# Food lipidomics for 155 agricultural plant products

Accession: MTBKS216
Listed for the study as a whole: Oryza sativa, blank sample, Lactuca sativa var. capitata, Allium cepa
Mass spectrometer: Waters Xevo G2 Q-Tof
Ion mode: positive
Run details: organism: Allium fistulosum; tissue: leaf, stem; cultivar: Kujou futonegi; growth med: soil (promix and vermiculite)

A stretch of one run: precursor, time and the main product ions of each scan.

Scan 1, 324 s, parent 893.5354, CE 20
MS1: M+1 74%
Product m/z	rel. int.
555.216	1.000
615.251	0.725
614.239	0.641
616.245	0.396
556.229	0.378
614.205	0.346
615.216	0.315
583.212	0.270
617.233	0.232
557.223	0.203

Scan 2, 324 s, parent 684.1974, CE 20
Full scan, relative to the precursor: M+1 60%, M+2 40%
Product m/z	rel. int.
341.006	1.000
429.083	0.982
355.072	0.428
341.027	0.357
147.068	0.326
342.026	0.325
356.069	0.272
221.079	0.249
355.051	0.233
266.999	0.227

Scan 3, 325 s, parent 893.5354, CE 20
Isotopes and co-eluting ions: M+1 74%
Product m/z	rel. int.
615.250	1.000
555.223	0.896
556.222	0.645
614.227	0.555
893.543	0.450
616.243	0.331
583.209	0.239
557.243	0.080
557.221	0.078
617.257	0.075

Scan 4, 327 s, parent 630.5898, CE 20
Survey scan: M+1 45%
Product m/z	rel. int.
572.534	1.000
121.064	0.668
121.075	0.459
573.516	0.347
573.537	0.283
138.094	0.251
137.068	0.198
138.084	0.136
572.571	0.115
332.234	0.059

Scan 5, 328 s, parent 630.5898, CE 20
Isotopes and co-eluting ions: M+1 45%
Product m/z	rel. int.
572.548	1.000
121.064	0.863
138.087	0.723
573.556	0.454
573.528	0.162
572.494	0.132
573.434	0.120
122.064	0.065
148.045	0.060
535.524	0.057

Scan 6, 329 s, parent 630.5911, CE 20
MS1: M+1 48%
Product m/z	rel. int.
572.538	1.000
121.062	0.561
121.067	0.316
138.096	0.259
573.538	0.165
615.542	0.065
186.068	0.052
122.067	0.042
201.137	0.042
355.321	0.040

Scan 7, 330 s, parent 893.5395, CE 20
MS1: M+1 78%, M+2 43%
Product m/z	rel. int.
614.235	1.000
615.240	0.902
555.220	0.645
616.240	0.511
556.224	0.354
893.544	0.200
557.219	0.110
617.236	0.066
617.262	0.043
481.189	0.042

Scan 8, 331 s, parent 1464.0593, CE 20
Product m/z	rel. int.
893.538	1.000
892.534	0.520
615.238	0.431
614.230	0.388
894.553	0.363
616.246	0.104
1464.053	0.068
894.495	0.063
616.274	0.025
555.218	0.024

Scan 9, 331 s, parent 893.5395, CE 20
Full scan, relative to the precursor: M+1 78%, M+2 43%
Product m/z	rel. int.
614.236	1.000
615.239	0.897
555.224	0.736
616.239	0.469
556.227	0.360
893.535	0.224
557.215	0.188
617.235	0.159
481.185	0.058
482.189	0.038

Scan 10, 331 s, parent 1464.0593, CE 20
Product m/z	rel. int.
893.542	1.000
892.531	0.453
615.243	0.405
894.523	0.185
614.247	0.163
894.562	0.132
614.220	0.101
616.245	0.058
891.520	0.031
833.513	0.017

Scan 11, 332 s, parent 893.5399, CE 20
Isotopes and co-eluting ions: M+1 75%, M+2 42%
Product m/z	rel. int.
614.235	1.000
615.239	0.900
555.223	0.687
616.243	0.443
556.227	0.310
893.540	0.181
557.222	0.135
617.241	0.096
481.189	0.086
482.189	0.030

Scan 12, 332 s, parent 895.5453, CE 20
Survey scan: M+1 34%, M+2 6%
Product m/z	rel. int.
615.239	1.000
616.240	0.814
556.222	0.549
614.232	0.496
617.239	0.408
555.219	0.382
557.225	0.278
618.252	0.100
558.232	0.067
895.554	0.065

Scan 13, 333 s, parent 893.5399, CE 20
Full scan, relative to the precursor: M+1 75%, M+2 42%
Product m/z	rel. int.
614.235	1.000
615.240	0.869
555.222	0.543
616.239	0.444
556.224	0.327
893.537	0.204
617.245	0.103
557.235	0.082
481.189	0.063
557.209	0.059

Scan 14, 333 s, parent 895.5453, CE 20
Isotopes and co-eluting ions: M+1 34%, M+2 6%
Product m/z	rel. int.
615.238	1.000
616.240	0.888
614.232	0.484
556.225	0.457
555.220	0.352
617.248	0.271
557.223	0.264
895.534	0.124
558.232	0.095
618.247	0.057

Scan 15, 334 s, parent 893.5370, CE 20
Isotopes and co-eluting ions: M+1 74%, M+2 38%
Product m/z	rel. int.
614.234	1.000
615.237	0.926
555.222	0.644
616.241	0.384
556.228	0.377
557.227	0.140
893.549	0.115
617.251	0.092
481.186	0.090
482.183	0.049

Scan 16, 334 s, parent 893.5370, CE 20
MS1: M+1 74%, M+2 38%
Product m/z	rel. int.
614.236	1.000
615.237	0.901
555.224	0.561
616.237	0.301
556.226	0.222
893.533	0.133
557.222	0.127
616.260	0.122
617.243	0.119
481.185	0.056

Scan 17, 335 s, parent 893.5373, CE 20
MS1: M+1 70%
Product m/z	rel. int.
614.237	1.000
615.238	0.689
555.221	0.649
616.246	0.489
556.225	0.271
893.545	0.175
557.223	0.151
617.244	0.123
481.182	0.068
553.200	0.029

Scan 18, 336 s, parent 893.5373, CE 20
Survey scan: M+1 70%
Product m/z	rel. int.
614.239	1.000
615.239	0.872
555.223	0.601
616.243	0.427
893.539	0.282
556.225	0.207
557.220	0.096
617.228	0.095
557.246	0.079
615.167	0.064

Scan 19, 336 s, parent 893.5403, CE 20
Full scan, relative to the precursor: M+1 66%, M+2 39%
Product m/z	rel. int.
614.232	1.000
615.242	0.896
555.223	0.650
616.248	0.481
893.540	0.249
556.218	0.218
617.232	0.180
556.238	0.094
481.189	0.082
557.228	0.060

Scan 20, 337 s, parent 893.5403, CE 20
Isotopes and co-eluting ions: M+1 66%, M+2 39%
Product m/z	rel. int.
614.236	1.000
615.240	0.734
616.245	0.528
555.222	0.474
556.226	0.286
893.545	0.153
617.251	0.098
557.221	0.095
555.254	0.069
582.202	0.034

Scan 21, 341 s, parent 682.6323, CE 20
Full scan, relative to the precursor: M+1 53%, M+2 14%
Product m/z	rel. int.
664.616	1.000
682.627	0.657
280.266	0.461
665.619	0.451
262.249	0.270
646.603	0.148
263.235	0.124
262.264	0.124
665.658	0.121
298.269	0.114

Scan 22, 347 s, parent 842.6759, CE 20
Product m/z	rel. int.
184.073	1.000
383.364	0.553
384.362	0.410
842.672	0.247
659.590	0.169
161.135	0.084
185.071	0.081
189.171	0.062
690.566	0.060
363.302	0.052

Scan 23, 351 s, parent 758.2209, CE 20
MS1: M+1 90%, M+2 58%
Product m/z	rel. int.
281.052	1.000
184.072	0.512
341.015	0.389
503.104	0.282
429.082	0.281
758.221	0.269
147.066	0.230
282.057	0.224
355.070	0.181
221.087	0.168

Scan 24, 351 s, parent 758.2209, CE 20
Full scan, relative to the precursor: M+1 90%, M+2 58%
Product m/z	rel. int.
281.049	1.000
184.073	0.451
341.018	0.379
282.052	0.346
429.081	0.204
147.065	0.195
221.086	0.192
355.070	0.176
415.038	0.169
207.033	0.149

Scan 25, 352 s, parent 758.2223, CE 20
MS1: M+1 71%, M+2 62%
Product m/z	rel. int.
281.050	1.000
221.084	0.331
341.016	0.302
147.065	0.256
184.074	0.246
503.106	0.171
207.033	0.157
282.052	0.156
355.069	0.151
758.224	0.150

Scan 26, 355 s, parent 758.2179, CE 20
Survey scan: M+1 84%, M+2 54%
Product m/z	rel. int.
184.075	1.000
281.055	0.875
281.043	0.729
341.014	0.486
282.053	0.280
147.064	0.217
355.068	0.205
221.077	0.203
503.107	0.196
207.034	0.191

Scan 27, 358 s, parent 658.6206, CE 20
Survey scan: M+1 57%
Product m/z	rel. int.
600.572	1.000
601.586	0.390
165.091	0.225
138.087	0.218
121.058	0.185
211.210	0.173
320.227	0.133
139.096	0.120
623.193	0.084
138.092	0.079

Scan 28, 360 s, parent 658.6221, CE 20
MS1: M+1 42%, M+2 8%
Product m/z	rel. int.
600.562	1.000
290.122	0.430
601.578	0.345
290.035	0.286
121.069	0.268
138.086	0.194
602.566	0.171
157.069	0.097
165.086	0.077
600.497	0.077

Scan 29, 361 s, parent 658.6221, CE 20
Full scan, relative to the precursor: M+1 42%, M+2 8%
Product m/z	rel. int.
446.286	1.000
165.094	0.731
601.574	0.672
138.087	0.657
121.067	0.552
118.051	0.328
602.612	0.299
213.151	0.284

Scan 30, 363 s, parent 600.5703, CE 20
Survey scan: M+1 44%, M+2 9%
Product m/z	rel. int.
121.066	1.000
138.087	0.369
138.094	0.304
122.070	0.107
139.094	0.029
507.539	0.029
480.477	0.020
127.152	0.018
445.220	0.018
523.359	0.017

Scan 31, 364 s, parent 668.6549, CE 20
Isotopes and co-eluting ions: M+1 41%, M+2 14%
Product m/z	rel. int.
650.645	1.000
668.648	0.515
282.280	0.436
264.268	0.307
300.291	0.273
368.391	0.253
632.639	0.229
651.639	0.206
300.275	0.191
651.662	0.133

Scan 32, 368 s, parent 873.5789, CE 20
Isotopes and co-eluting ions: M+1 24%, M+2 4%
Product m/z	rel. int.
593.273	1.000
594.276	0.892
873.578	0.802
534.258	0.505
871.570	0.472
533.252	0.451
592.267	0.254
595.284	0.172
535.260	0.100
595.259	0.062

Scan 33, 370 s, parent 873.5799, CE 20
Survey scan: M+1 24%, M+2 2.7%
Product m/z	rel. int.
593.273	1.000
594.276	0.838
873.578	0.806
533.253	0.454
534.256	0.452
871.572	0.450
592.269	0.264
595.280	0.199
535.261	0.088
596.292	0.030

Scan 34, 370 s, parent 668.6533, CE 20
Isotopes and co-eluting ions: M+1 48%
Product m/z	rel. int.
650.656	1.000
650.624	0.852
282.284	0.579
668.646	0.520
651.640	0.499
300.289	0.409
632.639	0.292
368.388	0.286
264.271	0.277
318.300	0.275

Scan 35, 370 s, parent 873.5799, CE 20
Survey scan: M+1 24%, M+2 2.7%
Product m/z	rel. int.
593.272	1.000
594.277	0.937
873.575	0.852
871.573	0.493
534.257	0.491
533.252	0.476
595.283	0.213
592.256	0.148
535.252	0.127
592.278	0.121

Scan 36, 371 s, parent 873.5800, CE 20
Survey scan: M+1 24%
Product m/z	rel. int.
593.271	1.000
594.278	0.850
873.574	0.772
534.256	0.495
871.572	0.475
533.252	0.456
592.266	0.213
595.276	0.178
535.265	0.094
184.076	0.030

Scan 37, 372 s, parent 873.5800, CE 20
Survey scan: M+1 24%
Product m/z	rel. int.
593.274	1.000
594.276	0.962
873.577	0.710
533.253	0.491
534.257	0.381
871.569	0.378
592.267	0.219
595.281	0.206
535.251	0.082
687.634	0.032

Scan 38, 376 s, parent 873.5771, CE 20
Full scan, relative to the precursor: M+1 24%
Product m/z	rel. int.
593.273	1.000
594.277	0.894
873.579	0.359
871.570	0.285
533.252	0.281
534.257	0.236
595.278	0.216
592.268	0.204
535.261	0.038
596.269	0.022

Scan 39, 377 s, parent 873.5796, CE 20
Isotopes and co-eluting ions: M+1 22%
Product m/z	rel. int.
594.277	1.000
593.274	0.927
873.581	0.375
595.281	0.237
534.258	0.231
533.254	0.203
592.270	0.173
871.573	0.170
535.261	0.049
596.280	0.043

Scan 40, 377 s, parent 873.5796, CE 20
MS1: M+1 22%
Product m/z	rel. int.
594.279	1.000
593.273	0.938
873.579	0.375
533.254	0.266
534.257	0.248
595.285	0.196
592.265	0.185
871.578	0.171
535.261	0.056
184.064	0.020

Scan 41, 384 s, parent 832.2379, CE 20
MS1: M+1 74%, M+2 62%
Product m/z	rel. int.
355.068	1.000
281.051	0.600
221.083	0.428
356.071	0.388
832.237	0.272
357.064	0.159
267.003	0.157
341.018	0.155
147.065	0.132
282.052	0.113

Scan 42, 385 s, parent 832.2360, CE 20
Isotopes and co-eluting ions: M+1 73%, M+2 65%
Product m/z	rel. int.
355.070	1.000
356.068	0.420
281.053	0.366
221.085	0.288
341.018	0.221
832.239	0.204
357.069	0.165
267.001	0.159
282.048	0.154
503.104	0.146

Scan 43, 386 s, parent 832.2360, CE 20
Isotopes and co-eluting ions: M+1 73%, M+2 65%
Product m/z	rel. int.
355.069	1.000
221.084	0.471
356.070	0.339
281.036	0.316
207.028	0.252
281.049	0.225
281.062	0.181
357.060	0.149
266.997	0.144
341.013	0.134

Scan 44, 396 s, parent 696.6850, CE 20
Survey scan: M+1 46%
Product m/z	rel. int.
678.686	1.000
679.683	0.692
696.676	0.539
300.289	0.478
282.279	0.426
678.655	0.416
264.269	0.406
396.417	0.209
318.306	0.158
252.273	0.149

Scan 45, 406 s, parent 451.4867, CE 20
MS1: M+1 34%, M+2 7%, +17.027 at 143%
Product m/z	rel. int.
121.105	1.000
105.035	0.869
429.681	0.836
111.122	0.459
236.162	0.410
125.132	0.377
112.121	0.361
123.120	0.328
126.133	0.328

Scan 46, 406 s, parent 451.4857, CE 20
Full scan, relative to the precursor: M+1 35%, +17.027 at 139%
Product m/z	rel. int.
111.114	1.000
195.214	0.507
109.106	0.406
268.289	0.362
111.122	0.333
121.855	0.333
434.400	0.319
139.149	0.290

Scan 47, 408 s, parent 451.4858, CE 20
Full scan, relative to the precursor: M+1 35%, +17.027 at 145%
Product m/z	rel. int.
111.115	1.000
451.482	0.594
125.137	0.137
170.194	0.120
311.333	0.120
396.123	0.114

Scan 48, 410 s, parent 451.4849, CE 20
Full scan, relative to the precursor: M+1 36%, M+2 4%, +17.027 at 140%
Product m/z	rel. int.
111.118	1.000
111.125	0.236
112.127	0.176
251.835	0.154
226.043	0.143
111.103	0.132
310.312	0.132
112.122	0.127
139.153	0.110
350.333	0.110

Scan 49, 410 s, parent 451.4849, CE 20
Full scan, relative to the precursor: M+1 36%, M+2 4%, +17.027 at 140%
Product m/z	rel. int.
451.481	1.000
111.117	0.775
111.123	0.596
140.160	0.247

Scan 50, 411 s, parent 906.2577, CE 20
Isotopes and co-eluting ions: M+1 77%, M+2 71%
Product m/z	rel. int.
355.072	1.000
429.087	0.825
221.085	0.565
281.053	0.499
341.020	0.491
430.091	0.414
906.252	0.337
356.071	0.190
431.091	0.182
147.066	0.179

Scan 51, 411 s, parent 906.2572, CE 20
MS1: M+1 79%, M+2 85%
Product m/z	rel. int.
355.069	1.000
429.089	0.884
221.087	0.755
341.021	0.505
281.054	0.484
356.073	0.326
906.260	0.312
430.087	0.305
207.036	0.228
341.001	0.205

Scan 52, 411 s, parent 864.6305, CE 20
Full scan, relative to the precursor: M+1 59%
Product m/z	rel. int.
266.088	1.000
264.069	0.901
864.626	0.377
268.083	0.175
135.121	0.157
265.069	0.152
232.045	0.137
265.085	0.135
266.067	0.120
206.066	0.114

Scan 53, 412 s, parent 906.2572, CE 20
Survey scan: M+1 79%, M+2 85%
Product m/z	rel. int.
429.089	1.000
355.067	0.962
221.085	0.806
341.020	0.560
281.053	0.479
430.095	0.328
342.021	0.291
355.050	0.213
430.073	0.192
267.002	0.180

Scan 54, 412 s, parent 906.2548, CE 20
Product m/z	rel. int.
355.073	1.000
429.088	0.651
281.052	0.415
221.079	0.364
430.084	0.320
341.019	0.257
906.260	0.208
221.093	0.195
342.017	0.187
356.073	0.176

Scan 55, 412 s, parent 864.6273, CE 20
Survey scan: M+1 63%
Product m/z	rel. int.
264.068	1.000
266.083	0.785
864.631	0.365
233.043	0.213
123.124	0.123
265.074	0.117
320.127	0.092
267.089	0.079
511.313	0.074
591.399	0.073

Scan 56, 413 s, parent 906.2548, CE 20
Product m/z	rel. int.
355.068	1.000
429.088	0.789
221.083	0.646
341.018	0.463
430.095	0.353
356.074	0.269
429.064	0.245
281.052	0.244
147.067	0.151
282.043	0.107

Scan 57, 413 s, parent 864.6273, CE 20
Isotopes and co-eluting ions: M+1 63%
Product m/z	rel. int.
266.086	1.000
264.072	0.729
864.632	0.344
267.089	0.123
265.059	0.099
318.118	0.090
265.076	0.088
149.133	0.077
267.165	0.073
320.125	0.071

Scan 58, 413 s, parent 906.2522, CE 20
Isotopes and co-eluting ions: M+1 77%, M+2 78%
Product m/z	rel. int.
429.084	1.000
355.069	0.663
221.087	0.421
341.020	0.397
430.092	0.367
281.051	0.353
342.017	0.211
906.254	0.200
207.030	0.181
356.078	0.144

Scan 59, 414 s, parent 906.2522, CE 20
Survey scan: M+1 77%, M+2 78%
Product m/z	rel. int.
429.086	1.000
355.068	0.878
341.019	0.502
281.052	0.391
221.082	0.379
430.090	0.304
431.092	0.254
342.020	0.237
295.107	0.216
356.076	0.189

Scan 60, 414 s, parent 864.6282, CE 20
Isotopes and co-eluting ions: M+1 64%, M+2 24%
Product m/z	rel. int.
266.084	1.000
264.070	0.948
864.630	0.706
267.102	0.199
264.055	0.152
775.561	0.146
267.085	0.133
297.247	0.129
320.134	0.117
191.169	0.104

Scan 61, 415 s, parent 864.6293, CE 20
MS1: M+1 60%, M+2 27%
Product m/z	rel. int.
266.086	1.000
264.072	0.530
864.637	0.455
232.039	0.261
735.552	0.166
267.085	0.163
264.056	0.163
139.109	0.129
524.312	0.123
137.129	0.114

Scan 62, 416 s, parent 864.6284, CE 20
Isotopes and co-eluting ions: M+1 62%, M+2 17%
Product m/z	rel. int.
264.072	1.000
266.086	0.935
264.061	0.354
864.638	0.333
265.070	0.227
267.089	0.176
675.441	0.173
121.101	0.144
202.171	0.128
206.070	0.125

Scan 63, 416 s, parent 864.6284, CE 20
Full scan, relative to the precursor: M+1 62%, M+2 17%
Product m/z	rel. int.
264.067	1.000
266.083	0.944
864.624	0.480
265.070	0.183
149.134	0.142
232.038	0.137
161.125	0.126
278.095	0.095
320.135	0.091
267.092	0.087

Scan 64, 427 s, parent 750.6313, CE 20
Product m/z	rel. int.
151.074	1.000
191.109	0.530
135.116	0.391
203.177	0.270
149.130	0.255
123.115	0.218
109.099	0.212
191.103	0.211
205.130	0.154
205.115	0.151

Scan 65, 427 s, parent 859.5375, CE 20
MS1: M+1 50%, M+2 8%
Product m/z	rel. int.
859.530	1.000
857.528	0.080
709.464	0.046
710.435	0.020
707.468	0.019
708.458	0.017
246.046	0.015
710.505	0.012
517.278	0.009
382.111	0.008

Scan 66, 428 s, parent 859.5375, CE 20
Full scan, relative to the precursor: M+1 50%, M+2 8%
Product m/z	rel. int.
859.536	1.000
857.543	0.083
709.475	0.045
380.089	0.043
857.495	0.036
594.149	0.026
710.480	0.026
426.520	0.024
382.091	0.013
857.593	0.013

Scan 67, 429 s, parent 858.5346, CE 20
Product m/z	rel. int.
858.535	1.000
707.478	0.129
709.484	0.105
557.467	0.076
707.448	0.051
382.082	0.035
257.055	0.033
380.080	0.032
246.042	0.032
244.037	0.031

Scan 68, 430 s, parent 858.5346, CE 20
Product m/z	rel. int.
709.461	1.000
245.044	0.471
707.471	0.332
673.612	0.255
707.512	0.232
380.091	0.225
647.875	0.195
244.035	0.176
312.088	0.158
721.368	0.144

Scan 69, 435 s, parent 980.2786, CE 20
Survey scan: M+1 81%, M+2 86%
Product m/z	rel. int.
281.051	1.000
355.071	0.968
429.087	0.692
221.086	0.615
341.014	0.608
503.106	0.450
430.074	0.346
980.290	0.294
282.049	0.258
147.067	0.250

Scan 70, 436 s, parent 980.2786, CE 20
Product m/z	rel. int.
281.054	1.000
355.069	0.713
221.083	0.562
429.095	0.532
341.019	0.516
980.285	0.442
503.102	0.430
429.075	0.347
430.087	0.261
356.072	0.228

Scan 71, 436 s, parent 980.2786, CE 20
Product m/z	rel. int.
281.052	1.000
429.089	0.886
355.070	0.709
221.084	0.509
341.020	0.449
980.288	0.358
282.049	0.322
503.113	0.312
356.070	0.215
415.044	0.165

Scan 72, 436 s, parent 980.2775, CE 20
Product m/z	rel. int.
281.049	1.000
355.068	0.702
429.091	0.578
221.081	0.568
980.270	0.379
341.021	0.326
503.107	0.308
282.050	0.228
430.090	0.219
342.010	0.208

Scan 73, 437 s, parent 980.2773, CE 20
Product m/z	rel. int.
281.052	1.000
429.088	0.737
221.084	0.630
355.072	0.578
980.276	0.504
341.018	0.485
503.105	0.456
430.087	0.227
147.066	0.189
355.058	0.187

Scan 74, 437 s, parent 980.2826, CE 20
Product m/z	rel. int.
281.050	1.000
355.070	0.613
429.086	0.592
221.086	0.550
341.017	0.464
980.274	0.385
503.106	0.291
356.073	0.222
282.052	0.201
431.095	0.172

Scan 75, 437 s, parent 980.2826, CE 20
Product m/z	rel. int.
281.051	1.000
355.071	0.803
429.090	0.692
221.083	0.491
341.018	0.410
503.103	0.385
430.088	0.384
980.287	0.356
221.091	0.241
282.054	0.240

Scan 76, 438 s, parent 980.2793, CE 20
Product m/z	rel. int.
281.049	1.000
355.073	0.755
429.089	0.519
341.018	0.418
221.085	0.305
980.294	0.294
503.105	0.229
207.034	0.193
282.052	0.186
147.064	0.159

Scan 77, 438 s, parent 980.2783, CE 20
Product m/z	rel. int.
281.053	1.000
355.068	0.736
429.085	0.603
341.017	0.441
980.285	0.373
221.089	0.296
430.094	0.282
356.074	0.264
503.108	0.251
221.079	0.235

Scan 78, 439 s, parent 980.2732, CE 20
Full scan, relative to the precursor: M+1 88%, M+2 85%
Product m/z	rel. int.
281.054	1.000
355.072	0.647
429.086	0.637
221.089	0.604
980.287	0.473
341.021	0.380
503.105	0.331
430.090	0.318
503.126	0.237
147.069	0.216

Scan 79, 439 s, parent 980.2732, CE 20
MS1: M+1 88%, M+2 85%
Product m/z	rel. int.
281.053	1.000
221.086	0.545
429.089	0.496
355.070	0.468
341.014	0.262
430.093	0.221
980.286	0.151
503.120	0.139
207.033	0.128
341.029	0.126

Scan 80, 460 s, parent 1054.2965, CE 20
Product m/z	rel. int.
355.069	1.000
221.086	0.469
281.050	0.441
429.086	0.369
1054.293	0.242
341.010	0.192
356.065	0.171
503.106	0.150
295.104	0.146
282.051	0.141

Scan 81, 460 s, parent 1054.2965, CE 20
Product m/z	rel. int.
355.067	1.000
281.051	0.591
221.084	0.461
429.087	0.271
356.073	0.222
341.016	0.200
207.036	0.153
503.111	0.120
430.092	0.115
147.065	0.096

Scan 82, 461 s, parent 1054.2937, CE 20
Product m/z	rel. int.
281.048	1.000
355.067	0.968
221.085	0.536
1054.292	0.410
429.089	0.389
341.018	0.386
503.098	0.257
356.067	0.184
147.066	0.143
295.106	0.133

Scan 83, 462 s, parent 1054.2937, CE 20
Product m/z	rel. int.
355.071	1.000
281.054	0.528
221.084	0.418
356.064	0.352
341.022	0.321
429.081	0.320
503.110	0.198
147.066	0.175
1054.283	0.170
429.096	0.133

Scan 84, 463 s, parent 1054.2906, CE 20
Product m/z	rel. int.
355.068	1.000
281.053	0.601
221.086	0.428
1054.290	0.395
356.075	0.261
503.095	0.219
504.110	0.215
341.018	0.143
429.086	0.135
295.100	0.113

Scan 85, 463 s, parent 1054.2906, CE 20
Product m/z	rel. int.
355.072	1.000
281.053	0.909
429.086	0.767
355.052	0.602
1054.293	0.577
296.105	0.412
221.087	0.284
356.063	0.265
295.104	0.263
221.074	0.253

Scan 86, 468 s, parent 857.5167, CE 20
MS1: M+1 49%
Product m/z	rel. int.
857.516	1.000
855.530	0.164
246.033	0.025
244.040	0.020
314.085	0.016
516.188	0.014
337.279	0.012
312.023	0.011
599.504	0.010
175.970	0.009

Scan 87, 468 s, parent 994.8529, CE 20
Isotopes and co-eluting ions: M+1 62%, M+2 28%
Product m/z	rel. int.
153.089	1.000
960.833	0.444
109.102	0.396
209.191	0.359
177.174	0.309
201.167	0.296
634.498	0.260
151.073	0.253
189.125	0.253
959.839	0.248

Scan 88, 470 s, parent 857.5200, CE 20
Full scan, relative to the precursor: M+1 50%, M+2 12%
Product m/z	rel. int.
857.521	1.000
855.505	0.117
855.540	0.052
244.039	0.046
312.094	0.032
246.023	0.019
246.038	0.018
312.013	0.013
310.012	0.010
493.333	0.009

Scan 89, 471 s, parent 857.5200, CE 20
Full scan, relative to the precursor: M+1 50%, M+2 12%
Product m/z	rel. int.
857.521	1.000
855.524	0.116
246.039	0.044
855.477	0.023
378.073	0.015
245.054	0.013
460.732	0.011
244.041	0.010
244.030	0.009
327.116	0.008

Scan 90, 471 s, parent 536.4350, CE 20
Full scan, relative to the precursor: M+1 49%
Product m/z	rel. int.
119.084	1.000
129.066	0.974
133.099	0.959
105.073	0.847
171.116	0.842
185.134	0.827
107.087	0.686
177.162	0.683
195.119	0.681
137.128	0.617

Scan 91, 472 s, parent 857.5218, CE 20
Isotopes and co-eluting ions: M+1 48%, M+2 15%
Product m/z	rel. int.
857.519	1.000
855.516	0.119
244.033	0.043
123.110	0.042
178.066	0.031
312.012	0.023
495.460	0.017
245.048	0.012
855.569	0.009
177.972	0.009

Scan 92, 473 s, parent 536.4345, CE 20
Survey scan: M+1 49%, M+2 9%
Product m/z	rel. int.
199.145	1.000
210.127	0.502
171.117	0.393
199.162	0.321
133.099	0.298
119.087	0.286
145.103	0.248
267.211	0.238
105.067	0.219
184.120	0.210

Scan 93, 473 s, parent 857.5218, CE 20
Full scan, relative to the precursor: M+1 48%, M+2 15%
Product m/z	rel. int.
857.521	1.000
855.548	0.058
855.494	0.054
201.157	0.041
561.497	0.030
312.096	0.022
246.026	0.017
310.012	0.016
244.033	0.013
244.046	0.013

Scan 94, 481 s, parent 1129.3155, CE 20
Product m/z	rel. int.
355.070	1.000
429.088	0.920
1129.310	0.628
221.086	0.534
281.054	0.409
356.065	0.313
430.089	0.265
341.020	0.208
281.041	0.175
431.087	0.163

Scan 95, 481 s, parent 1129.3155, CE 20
Product m/z	rel. int.
429.089	1.000
355.070	0.887
281.049	0.667
221.084	0.647
356.068	0.484
1129.310	0.403
430.093	0.354
341.018	0.288
295.105	0.225
431.087	0.153

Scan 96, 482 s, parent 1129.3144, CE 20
Product m/z	rel. int.
355.070	1.000
429.092	0.664
221.085	0.546
281.052	0.532
341.014	0.425
356.072	0.386
1129.326	0.359
430.092	0.293
295.103	0.266
503.107	0.208

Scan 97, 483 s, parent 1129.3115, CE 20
Product m/z	rel. int.
355.068	1.000
429.087	0.821
1129.322	0.794
281.050	0.715
221.086	0.648
356.070	0.328
341.011	0.321
430.090	0.243
207.033	0.147
295.097	0.146

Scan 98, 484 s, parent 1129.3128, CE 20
Product m/z	rel. int.
355.069	1.000
429.085	0.591
281.048	0.488
221.085	0.298
1129.324	0.251
356.070	0.206
282.048	0.191
357.072	0.169
369.126	0.156
342.023	0.151

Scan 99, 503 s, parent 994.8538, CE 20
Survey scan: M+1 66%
Product m/z	rel. int.
151.071	1.000
750.616	0.509
749.619	0.498
639.510	0.442
149.135	0.417
191.102	0.416
410.316	0.413
151.082	0.365
191.117	0.328
339.298	0.305

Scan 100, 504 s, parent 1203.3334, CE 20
Product m/z	rel. int.
429.089	1.000
355.067	0.815
281.053	0.773
221.086	0.583
341.018	0.365
430.091	0.328
356.063	0.312
295.100	0.298
503.101	0.241
504.113	0.164

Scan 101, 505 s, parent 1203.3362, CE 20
Product m/z	rel. int.
355.073	1.000
281.052	0.863
429.088	0.859
221.086	0.607
1203.320	0.462
430.093	0.387
356.065	0.263
503.107	0.255
415.026	0.169
341.020	0.146

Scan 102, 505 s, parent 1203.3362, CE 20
Product m/z	rel. int.
355.070	1.000
281.050	0.843
221.084	0.667
1203.327	0.625
429.093	0.619
503.100	0.466
429.074	0.350
341.016	0.284
282.054	0.194
356.079	0.172

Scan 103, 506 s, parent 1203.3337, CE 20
Product m/z	rel. int.
355.070	1.000
281.053	0.750
221.085	0.684
429.095	0.563
1203.328	0.519
430.091	0.363
429.074	0.309
503.113	0.288
295.106	0.283
341.013	0.253

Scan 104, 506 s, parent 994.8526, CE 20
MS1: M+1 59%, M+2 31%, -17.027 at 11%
Product m/z	rel. int.
151.077	1.000
191.106	0.923
750.625	0.739
749.606	0.690
109.102	0.463
135.119	0.412
749.645	0.336
203.183	0.331
123.119	0.308
121.104	0.259

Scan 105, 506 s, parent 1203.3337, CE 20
Product m/z	rel. int.
429.087	1.000
355.068	0.903
281.051	0.901
356.068	0.442
430.091	0.386
221.087	0.341
1203.326	0.333
341.017	0.315
357.068	0.289
295.104	0.254

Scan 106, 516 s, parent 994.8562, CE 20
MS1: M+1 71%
Product m/z	rel. int.
163.140	1.000
960.814	0.611
959.815	0.596
401.309	0.581
189.163	0.505
109.102	0.456
121.095	0.414
191.184	0.411
960.842	0.362
361.275	0.352

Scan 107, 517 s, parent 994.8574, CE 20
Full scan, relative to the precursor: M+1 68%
Product m/z	rel. int.
139.141	1.000
959.817	0.868
401.303	0.660
201.147	0.454
271.227	0.447
497.401	0.422
961.851	0.419
269.225	0.354
509.352	0.335
257.230	0.286

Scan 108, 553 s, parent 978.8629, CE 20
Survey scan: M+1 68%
Product m/z	rel. int.
153.090	1.000
978.863	0.904
135.079	0.473
361.261	0.317
362.279	0.309
153.098	0.260
109.101	0.249
209.190	0.184
149.131	0.166
191.183	0.164

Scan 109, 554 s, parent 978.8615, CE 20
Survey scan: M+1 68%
Product m/z	rel. int.
978.866	1.000
153.092	0.926
375.276	0.413
121.092	0.332
361.265	0.317
135.077	0.316
675.555	0.225
191.182	0.217
209.195	0.207
123.116	0.205

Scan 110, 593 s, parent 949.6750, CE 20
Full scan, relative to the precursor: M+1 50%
Product m/z	rel. int.
721.467	1.000
949.679	0.723
720.470	0.519
719.470	0.341
722.470	0.276
947.679	0.195
723.473	0.090
719.418	0.030
720.112	0.030
719.869	0.024

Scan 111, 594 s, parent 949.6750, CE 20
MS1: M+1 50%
Product m/z	rel. int.
949.674	1.000
721.465	0.813
720.461	0.458
722.469	0.405
719.443	0.205
947.683	0.145
947.630	0.074
723.460	0.061
719.480	0.058
380.178	0.040

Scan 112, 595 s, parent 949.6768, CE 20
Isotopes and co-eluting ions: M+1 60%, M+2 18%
Product m/z	rel. int.
949.677	1.000
721.464	0.928
719.462	0.506
720.462	0.483
722.472	0.340
947.658	0.210
723.468	0.118
722.502	0.105
722.442	0.098
947.697	0.078

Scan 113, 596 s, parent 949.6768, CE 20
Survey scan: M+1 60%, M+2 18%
Product m/z	rel. int.
949.673	1.000
721.468	0.803
719.470	0.479
722.466	0.428
720.465	0.300
721.436	0.251
947.684	0.230
723.480	0.109
244.037	0.027
539.747	0.022

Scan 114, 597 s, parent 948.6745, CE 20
Product m/z	rel. int.
721.470	1.000
720.466	0.417
719.475	0.396
719.446	0.269
948.678	0.216
722.461	0.212
722.485	0.099
723.455	0.062
635.535	0.024
723.485	0.020

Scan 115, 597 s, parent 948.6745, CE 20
Product m/z	rel. int.
721.465	1.000
719.460	0.695
720.470	0.281
948.684	0.262
722.452	0.209
722.484	0.193
720.343	0.024
106.090	0.022
722.963	0.016
244.022	0.016

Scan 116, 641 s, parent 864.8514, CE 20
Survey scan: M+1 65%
Product m/z	rel. int.
149.131	1.000
109.103	0.882
121.103	0.701
161.135	0.579
135.118	0.571
189.164	0.538
619.621	0.533
163.145	0.503
191.180	0.422
203.180	0.417
